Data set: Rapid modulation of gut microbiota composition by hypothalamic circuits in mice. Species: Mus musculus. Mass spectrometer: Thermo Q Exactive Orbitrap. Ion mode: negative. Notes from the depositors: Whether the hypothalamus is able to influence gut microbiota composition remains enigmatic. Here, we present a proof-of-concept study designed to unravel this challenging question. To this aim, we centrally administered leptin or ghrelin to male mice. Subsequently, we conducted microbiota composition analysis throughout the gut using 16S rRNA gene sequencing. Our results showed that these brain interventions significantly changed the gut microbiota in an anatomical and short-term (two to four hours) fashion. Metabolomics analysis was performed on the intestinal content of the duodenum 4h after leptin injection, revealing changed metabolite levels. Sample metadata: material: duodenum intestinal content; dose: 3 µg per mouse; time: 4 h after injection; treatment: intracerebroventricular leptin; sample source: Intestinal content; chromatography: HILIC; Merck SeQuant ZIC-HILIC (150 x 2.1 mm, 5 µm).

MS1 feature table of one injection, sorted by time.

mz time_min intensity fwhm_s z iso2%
173.0940 10.41 8.3e5 13 - -
117.0206 10.46 3.0e6 28 - -
309.0583 10.46 2.2e6 10 - -
366.0801 10.51 6.8e6 13 1 7
206.1039 10.56 2.6e6 16 1 -
115.0049 10.56 1.3e6 29 - -
217.1197 10.62 1.8e6 12 - -
135.0316 10.62 1.4e6 32 - -
111.0213 10.62 1.4e6 60 - -
600.2997 10.62 1.0e6 12 - -
301.1516 10.62 8.9e5 12 - -
244.1301 10.62 7.8e5 12 - -
128.0366 10.67 2.9e6 29 - -
130.0885 10.67 1.2e6 51 1 -
209.0672 10.67 1.0e6 64 1 -
382.8415 10.83 8.2e5 13 - -
128.9609 10.88 1.1e8 16 1 8
296.8822 10.88 7.6e6 13 1 19
212.9215 10.88 6.9e6 16 1 14
380.8437 10.88 3.3e6 13 - -
464.8046 10.88 1.2e6 13 - -
207.9693 10.93 1.8e7 13 - -
124.0086 10.99 1.9e8 13 1 4
249.0220 10.99 1.4e7 10 - -
286.9776 10.99 5.9e6 10 - -
125.0080 10.99 1.4e6 13 - -
164.0726 11.04 1.4e6 61 1 -
148.0449 11.04 1.3e6 51 1 4
61.9883 11.09 3.4e6 19 - -
459.2201 11.09 2.0e6 10 - -
160.0625 11.09 1.1e6 13 - -
130.0521 11.09 1.1e6 13 - -
133.0155 11.15 5.3e7 35 1 1
118.0523 11.15 4.5e7 16 1 1
123.0628 11.15 8.7e6 16 - -
61.9883 11.15 4.6e6 32 - -
135.0310 11.15 4.2e6 13 1 2
231.9318 11.15 3.1e6 13 - -
331.1622 11.15 1.9e6 13 - -
115.0049 11.15 1.3e6 35 1 -
304.1511 11.15 1.1e6 22 - -
91.0043 11.31 2.1e8 51 - -
130.0634 11.31 8.0e7 13 1 -
88.0410 11.31 1.9e7 13 1 -
245.0432 11.31 7.5e6 13 - -
176.0685 11.31 2.1e6 13 - -
198.0502 11.31 1.2e6 13 - -
131.0604 11.31 7.9e5 13 - -
110.9865 11.36 3.8e6 16 - -
93.0086 11.36 2.1e6 179 - -
159.0786 11.41 2.8e6 13 - -
288.1200 11.41 1.2e6 10 - -
203.1042 11.41 1.0e6 19 - -
108.0137 11.46 3.7e6 13 - -
245.9842 11.46 7.7e5 16 - -
146.0471 11.52 9.6e7 13 1 -
91.0043 11.57 2.1e8 26 1 -
306.0766 11.57 2.9e7 10 1 4
128.0366 11.57 4.1e6 16 1 -
214.0339 11.57 2.3e6 13 - -
346.0559 11.57 1.7e6 13 - -
328.0585 11.62 6.1e6 13 - -
396.0460 11.62 3.1e6 10 - -
464.0332 11.62 1.3e6 10 - -
236.0155 11.62 1.1e6 13 - -
112.9870 11.68 2.0e8 19 1 1
180.9740 11.68 4.4e7 16 1 1
248.9606 11.68 4.3e7 16 1 1
316.9481 11.68 2.7e7 13 1 2
384.9354 11.68 1.6e7 13 1 2
452.9225 11.68 9.2e6 13 1 3
520.9093 11.68 5.5e6 13 1 -
588.8976 11.68 3.4e6 13 1 -
656.8858 11.68 2.1e6 10 - -
225.0621 11.68 1.5e6 16 - -
724.8740 11.68 1.2e6 10 - -
112.9826 11.73 1.1e6 13 - -
112.0529 11.78 2.7e6 29 - -
145.0630 11.84 1.1e7 13 1 -
213.0499 11.84 4.5e6 13 - -
281.0364 11.84 1.8e6 13 - -
349.0243 11.84 1.1e6 13 - -
323.0286 11.84 1.1e6 13 1 -
91.0043 11.89 2.0e8 13 - -
118.0523 11.94 1.5e6 39 - -
112.0529 12.00 2.7e6 13 - -
172.0238 12.00 1.8e6 10 - -
199.0344 12.00 9.3e5 10 - -
131.0475 12.05 9.4e6 10 1 -
104.0364 12.05 6.2e6 13 - -
171.0074 12.05 2.7e6 16 - -
108.0436 12.05 8.8e5 10 - -
132.0315 12.11 1.1e7 16 1 1
133.0155 12.11 1.0e7 29 - -
231.0182 12.11 2.4e6 13 - -
137.0419 12.11 1.2e6 16 - -
91.0045 12.16 1.9e8 13 1 -
91.0043 12.27 2.2e8 26 1 -
61.9883 12.32 3.6e6 19 - -
91.0043 12.43 2.0e8 35 - -
